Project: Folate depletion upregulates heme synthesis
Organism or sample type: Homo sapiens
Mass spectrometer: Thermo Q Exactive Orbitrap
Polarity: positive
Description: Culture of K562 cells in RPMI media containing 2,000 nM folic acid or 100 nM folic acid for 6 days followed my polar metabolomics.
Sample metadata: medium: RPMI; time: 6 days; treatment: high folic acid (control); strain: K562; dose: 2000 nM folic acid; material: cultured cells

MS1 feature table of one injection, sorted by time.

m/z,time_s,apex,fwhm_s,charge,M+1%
786.165,433,5.0e5,15,1,31
97.992,433,4.6e5,43,-,-
299.088,433,4.4e5,43,-,-
327.159,433,3.6e5,22,-,-
177.025,433,3.1e5,11,-,-
366.096,433,2.5e5,15,-,-
99.019,433,2.1e5,13,-,-
279.159,433,1.4e5,28,-,-
357.114,433,1.4e5,28,-,-
114.067,433,1.3e5,26,-,-
215.139,433,1.0e5,20,-,-
71.069,436,1.1e6,17,-,-
231.134,436,6.8e5,11,-,-
354.202,436,3.2e5,15,-,-
237.196,436,2.2e5,95,-,-
129.139,436,2.0e5,30,-,-
133.061,436,1.5e5,9,-,-
154.027,436,1.3e5,11,-,-
178.071,436,1.2e5,15,-,-
138.053,438,1.5e6,11,-,-
146.165,438,9.9e5,33,-,-
384.144,438,9.7e5,11,1,17
234.077,438,8.0e5,17,-,-
180.066,438,7.0e5,13,-,-
160.035,438,6.0e5,11,-,-
116.058,438,5.2e5,15,-,-
170.097,438,4.1e5,292,-,-
116.081,438,3.9e5,19,-,-
75.076,438,3.4e5,17,-,-
236.071,438,3.4e5,15,-,-
195.044,438,3.2e5,13,-,-
310.108,438,3.0e5,9,-,-
239.064,438,2.9e5,13,-,-
121.081,438,2.5e5,15,-,-
368.167,438,2.4e5,9,-,-
213.055,438,1.9e5,13,-,-
170.056,438,1.6e5,11,-,-
283.091,438,1.5e5,45,-,-
115.935,438,1.4e5,13,-,-
536.166,438,1.3e5,50,-,-
270.145,438,1.2e5,17,-,-
116.037,440,1.4e6,11,-,-
134.081,440,1.1e6,15,-,-
116.062,440,6.0e5,13,-,-
250.051,440,4.2e5,20,-,-
158.093,440,2.8e5,17,-,-
778.515,440,2.2e5,13,-,-
117.070,440,2.1e5,11,-,-
179.107,440,2.1e5,46,-,-
344.109,440,1.3e5,13,-,-
409.270,440,1.1e5,17,-,-
113.035,442,1.2e6,13,-,-
152.048,442,1.0e6,212,-,-
95.024,442,7.2e5,13,-,-
285.048,442,5.3e5,11,-,-
167.104,442,2.0e5,13,-,-
290.087,442,1.8e5,30,-,-
365.083,442,1.5e5,15,-,-
433.332,442,1.5e5,84,-,-
187.127,442,1.3e5,13,-,-
203.184,442,1.3e5,13,-,-
113.071,444,3.6e5,9,-,-
189.124,444,2.2e5,11,-,-
420.319,444,1.7e5,11,-,-
226.045,444,1.6e5,11,-,-
303.082,444,1.6e5,24,-,-
211.072,444,1.6e5,30,-,-
204.063,444,1.3e5,13,-,-
155.107,444,1.2e5,11,-,-
135.102,444,1.2e5,9,-,-
119.086,444,1.1e5,9,-,-
241.081,444,1.0e5,13,-,-
116.077,446,5.1e5,9,-,-
143.082,446,4.1e5,28,-,-
232.082,446,3.7e5,19,-,-
150.998,446,3.2e5,24,-,-
169.061,446,3.2e5,19,-,-
265.010,446,1.7e5,15,-,-
202.083,446,1.6e5,15,-,-
228.232,446,1.4e5,50,-,-
297.108,446,1.2e5,15,-,-
228.098,446,1.1e5,24,-,-
127.050,449,4.2e5,22,-,-
203.067,449,3.6e5,19,-,-
294.082,449,2.7e5,17,-,-
91.054,449,2.1e5,17,-,-
182.089,449,2.0e5,15,-,-
220.101,449,2.0e5,17,-,-
272.088,449,1.8e5,19,-,-
214.035,449,1.8e5,15,-,-
188.092,449,1.4e5,11,-,-
459.125,449,1.3e5,13,-,-
732.555,449,1.2e5,22,-,-
273.108,451,1.1e6,17,1,16
174.085,451,9.5e5,15,-,-
145.100,451,8.8e5,15,-,-
188.102,451,6.2e5,17,-,-
478.113,451,6.1e5,13,1,20
251.008,451,6.0e5,11,-,-
121.065,451,3.9e5,15,-,-
130.068,451,2.9e5,13,-,-
312.083,451,2.6e5,17,-,-
118.065,451,2.5e5,15,-,-
330.073,451,2.3e5,11,-,-
326.055,451,2.3e5,13,-,-
142.096,451,2.1e5,13,-,-
191.105,451,2.0e5,11,-,-
243.028,451,2.0e5,17,-,-
137.060,451,1.7e5,17,-,-
305.051,451,1.7e5,11,-,-
175.058,451,1.5e5,13,-,-
233.113,451,1.5e5,32,-,-
272.990,451,1.4e5,17,-,-
209.056,451,1.3e5,22,-,-
170.082,451,1.2e5,11,-,-
346.076,451,9.9e4,11,-,-
308.091,452,2.7e5,22,-,-
424.139,453,1.1e6,13,1,15
229.155,453,1.1e6,17,1,12
354.103,453,8.8e5,30,1,22
364.117,453,7.4e5,13,1,23
243.098,453,5.7e5,24,-,-
334.077,453,5.7e5,19,1,14
369.114,453,5.4e5,19,-,-
190.071,453,3.8e5,19,-,-
316.067,453,3.8e5,17,-,-
238.073,453,3.8e5,15,-,-
292.034,453,3.5e5,13,-,-
186.008,453,2.8e5,19,-,-
290.135,453,2.2e5,19,-,-
250.164,453,2.0e5,19,-,-
330.093,453,2.0e5,24,-,-
141.066,453,1.8e5,37,-,-
163.006,453,1.8e5,9,-,-
331.077,453,1.8e5,17,-,-
127.076,453,1.8e5,13,-,-
328.124,453,1.5e5,13,-,-
233.077,453,1.4e5,19,-,-
254.033,453,1.4e5,11,-,-
762.591,453,1.3e5,19,-,-
242.077,453,1.3e5,15,-,-
289.056,453,1.2e5,11,-,-
197.053,453,1.2e5,11,-,-
420.332,453,1.2e5,41,-,-
268.045,453,1.1e5,26,-,-
224.055,453,1.1e5,17,-,-
360.093,453,1.1e5,24,-,-
132.066,453,1.1e5,24,-,-
199.035,453,1.1e5,13,-,-
446.121,453,1.0e5,11,-,-
314.051,453,1.0e5,11,-,-
242.030,455,1.5e6,15,1,8
343.234,455,8.9e5,19,1,19
374.070,455,4.5e5,19,-,-
209.045,455,2.7e5,19,-,-
172.121,455,2.7e5,13,-,-
226.071,455,2.0e5,84,-,-
215.067,455,1.8e5,22,-,-
394.098,455,1.7e5,19,-,-
244.166,455,1.3e5,15,-,-
227.034,455,1.3e5,17,-,-
285.072,455,1.2e5,20,-,-
288.071,455,1.1e5,17,-,-
146.081,455,1.0e5,22,-,-
157.061,457,1.2e6,17,-,-
271.045,457,7.3e5,15,-,-
257.077,457,5.5e5,17,-,-
376.086,457,3.8e5,26,-,-
153.066,457,3.7e5,15,-,-
139.050,457,2.8e5,17,-,-
296.098,457,2.6e5,17,-,-
317.098,457,2.5e5,22,-,-
116.076,457,2.4e5,9,-,-
397.146,457,1.7e5,17,-,-
301.053,457,1.4e5,19,-,-
261.145,457,1.1e5,11,-,-
234.186,457,1.1e5,41,-,-
322.077,457,1.1e5,19,-,-
122.081,459,1.5e6,15,-,-
316.103,459,2.6e5,15,-,-
213.040,459,2.3e5,15,-,-
243.061,459,1.9e5,15,-,-
236.077,459,1.8e5,15,-,-
393.093,459,1.8e5,17,-,-
315.119,459,1.6e5,19,-,-
323.051,459,1.4e5,13,-,-
252.072,461,8.7e5,13,-,-
235.129,461,6.1e5,13,-,-
229.082,461,4.8e5,35,-,-
260.077,461,4.7e5,37,-,-
200.056,461,4.6e5,24,-,-
235.045,461,3.4e5,11,-,-
116.075,461,3.3e5,9,-,-
273.001,461,3.2e5,13,-,-
172.134,461,2.6e5,54,-,-
144.029,461,2.5e5,17,-,-
125.071,461,2.3e5,61,-,-
245.113,461,2.1e5,15,-,-
329.098,461,1.9e5,15,-,-
349.070,461,1.7e5,20,-,-
239.078,461,1.6e5,17,-,-
129.066,461,1.6e5,26,-,-
344.061,461,1.6e5,17,-,-
174.040,461,1.6e5,28,-,-
266.087,461,1.5e5,15,-,-
350.109,461,1.5e5,15,-,-
374.108,461,1.5e5,28,-,-
148.097,461,1.4e5,13,-,-
217.035,461,1.4e5,13,-,-
294.118,461,1.4e5,11,-,-
329.050,461,1.3e5,19,-,-
274.092,461,1.3e5,30,-,-
158.166,461,1.3e5,39,-,-
271.093,461,1.3e5,39,-,-
224.059,461,1.2e5,13,-,-
154.050,461,1.2e5,20,-,-
164.035,461,1.1e5,22,-,-
281.064,461,1.0e5,15,-,-
344.193,461,1.0e5,9,-,-
278.087,461,1.0e5,19,-,-
284.088,461,1.0e5,22,-,-
289.103,461,1.0e5,15,-,-
155.034,461,1.0e5,9,-,-
202.071,464,1.3e6,15,1,10
318.082,464,1.3e6,13,1,14
236.014,464,7.3e5,26,-,-
274.104,464,4.4e5,20,-,-
339.264,464,3.9e5,45,-,-
280.103,464,3.5e5,13,-,-
284.197,464,3.4e5,26,-,-
417.210,464,3.0e5,11,-,-
177.087,464,2.5e5,17,-,-
315.175,464,2.4e5,52,-,-
233.063,464,1.8e5,9,-,-
230.114,464,1.8e5,22,-,-
166.050,464,1.7e5,30,-,-
279.071,464,1.6e5,30,-,-
302.136,464,1.5e5,13,-,-
188.056,464,1.5e5,20,-,-
250.051,464,1.5e5,20,-,-
226.119,464,1.5e5,26,-,-
146.981,464,1.4e5,50,-,-
88.076,464,1.3e5,50,-,-
111.055,464,1.2e5,60,-,-
148.043,464,1.1e5,9,-,-
366.133,466,1.4e6,13,1,17
176.092,466,2.7e5,22,-,-
227.103,466,1.8e5,28,-,-
139.018,466,1.4e5,30,-,-
449.040,466,1.2e5,20,-,-
146.118,468,1.6e6,13,1,8
170.045,468,3.0e5,26,-,-
222.085,468,1.1e5,20,-,-
810.134,470,1.1e6,15,1,31
405.571,470,4.1e5,15,2,38
204.098,470,3.0e5,13,-,-
371.113,470,2.7e5,11,-,-
226.035,470,2.7e5,15,-,-
163.133,470,1.4e5,56,-,-
266.070,470,1.3e5,13,-,-
159.077,470,1.2e5,24,-,-
270.109,470,1.1e5,13,-,-
123.041,470,1.0e5,37,-,-
271.024,470,1.0e5,20,-,-
212.056,472,1.0e6,15,1,9
337.103,472,8.0e5,17,-,-
90.032,472,5.6e5,13,-,-
111.017,472,4.5e5,15,-,-
134.093,472,2.4e5,15,-,-
205.082,472,1.8e5,20,-,-
878.485,472,1.3e5,30,-,-
262.056,472,1.3e5,24,-,-
230.187,475,7.5e5,20,-,-
89.037,475,6.6e5,11,1,13
89.032,475,4.0e5,9,-,-
315.082,475,3.4e5,15,-,-
365.083,475,3.1e5,15,-,-
89.039,475,3.0e5,11,-,-
130.159,475,2.1e5,106,-,-
129.139,475,1.7e5,33,-,-
89.012,475,1.6e5,13,-,-
136.062,475,1.5e5,22,-,-
130.061,475,1.2e5,11,-,-
187.127,475,1.1e5,33,-,-
235.093,475,1.1e5,15,-,-
198.089,477,9.5e5,13,-,-
277.103,477,6.2e5,15,1,10
89.038,477,5.1e5,11,-,-
168.066,477,2.3e5,20,-,-
338.107,477,1.5e5,15,-,-
161.038,477,1.2e5,13,-,-
261.084,477,1.1e5,9,-,-
213.124,479,9.8e5,17,1,11
128.034,479,9.7e5,22,-,-
147.023,479,8.2e5,17,-,-
244.082,479,6.5e5,39,-,-
195.038,479,5.4e5,15,-,-
141.030,479,2.8e5,17,-,-
221.113,479,2.1e5,15,-,-
262.106,479,1.9e5,9,-,-
200.165,479,1.6e5,54,-,-
197.053,479,1.5e5,11,-,-
168.992,479,1.3e5,15,-,-
304.066,479,1.3e5,9,-,-
211.012,479,1.1e5,9,-,-
231.190,479,1.0e5,13,-,-
155.045,481,1.4e6,24,1,7
244.129,481,6.9e5,15,1,14
218.114,481,4.8e5,13,-,-
232.046,481,1.9e5,11,-,-
344.099,481,1.8e5,11,-,-
402.067,481,1.2e5,9,-,-
210.019,481,1.2e5,17,-,-
199.024,483,1.6e6,15,1,9
231.050,483,6.9e5,15,-,-
276.108,483,4.1e5,13,-,-
204.010,483,2.4e5,9,-,-
215.223,483,2.0e5,24,-,-
167.053,483,1.9e5,11,-,-
185.008,483,1.7e5,13,-,-
166.998,483,1.6e5,13,-,-
194.049,485,4.7e5,11,-,-
240.051,485,2.4e5,17,-,-
155.127,485,1.8e5,11,-,-
209.056,485,1.3e5,17,-,-
396.052,485,9.9e4,13,-,-
232.082,488,1.2e6,22,1,9
234.061,488,5.3e5,17,-,-
166.048,488,2.6e5,11,-,-
263.124,488,1.0e5,22,-,-
131.118,488,1.0e5,11,-,-
154.044,490,1.5e6,15,-,-
171.064,490,5.3e5,13,-,-
74.024,490,5.0e5,15,-,-
174.063,490,5.0e5,15,-,-
376.086,490,3.8e5,19,-,-
224.113,490,3.3e5,13,-,-
75.026,490,3.3e5,15,-,-
123.056,490,3.0e5,19,-,-
950.710,490,2.1e5,9,3,104
77.028,490,1.7e5,11,-,-
158.093,490,1.6e5,17,-,-
148.043,490,1.5e5,13,-,-
198.040,490,1.4e5,19,-,-
311.087,490,1.1e5,11,-,-
335.080,490,1.0e5,17,-,-
204.087,492,1.6e6,13,-,-
344.091,492,1.3e6,13,1,21
279.119,492,8.0e5,15,-,-
380.112,492,7.0e5,15,1,19
402.094,492,6.7e5,13,-,-
248.077,492,6.5e5,17,-,-
236.150,492,6.3e5,17,2,25
186.076,492,4.3e5,13,-,-
245.113,492,4.3e5,15,-,-
247.079,492,4.2e5,15,-,-
301.067,492,4.0e5,24,-,-
299.040,492,3.9e5,26,-,-
271.056,492,3.8e5,11,-,-
121.040,492,3.6e5,13,-,-
328.067,492,3.1e5,15,-,-
139.050,492,2.2e5,32,-,-
140.071,492,1.9e5,9,-,-
149.035,492,1.7e5,11,-,-
322.113,492,1.6e5,13,-,-
365.098,492,1.6e5,9,-,-
234.043,492,1.4e5,9,-,-
228.098,492,1.4e5,19,-,-
787.605,492,1.4e5,28,-,-
109.040,492,1.3e5,9,-,-
362.109,492,1.2e5,11,-,-
160.061,494,1.2e6,13,-,-
354.103,494,8.2e5,13,-,-
203.103,494,7.2e5,19,-,-
227.103,494,7.0e5,19,-,-
173.021,494,5.3e5,11,-,-
304.103,494,4.4e5,13,-,-
88.039,494,3.4e5,11,-,-
361.208,494,2.4e5,11,-,-
352.088,494,2.3e5,22,-,-
255.098,494,2.2e5,30,-,-
292.115,494,2.2e5,11,-,-
197.008,494,1.9e5,11,-,-
336.093,494,1.9e5,17,-,-
174.076,494,1.9e5,26,-,-
223.048,494,1.8e5,9,-,-
288.071,494,1.8e5,32,-,-
153.018,494,1.8e5,11,-,-
348.056,494,1.7e5,13,-,-
196.061,494,1.6e5,15,-,-
326.051,494,1.5e5,15,-,-
331.114,494,1.5e5,19,-,-
231.145,494,1.5e5,17,-,-
235.030,494,1.4e5,13,-,-
406.133,494,1.3e5,11,-,-
302.087,494,1.3e5,24,-,-
307.114,494,1.2e5,19,-,-
141.018,494,1.2e5,13,-,-
207.087,494,1.1e5,11,-,-
324.093,494,1.0e5,15,-,-
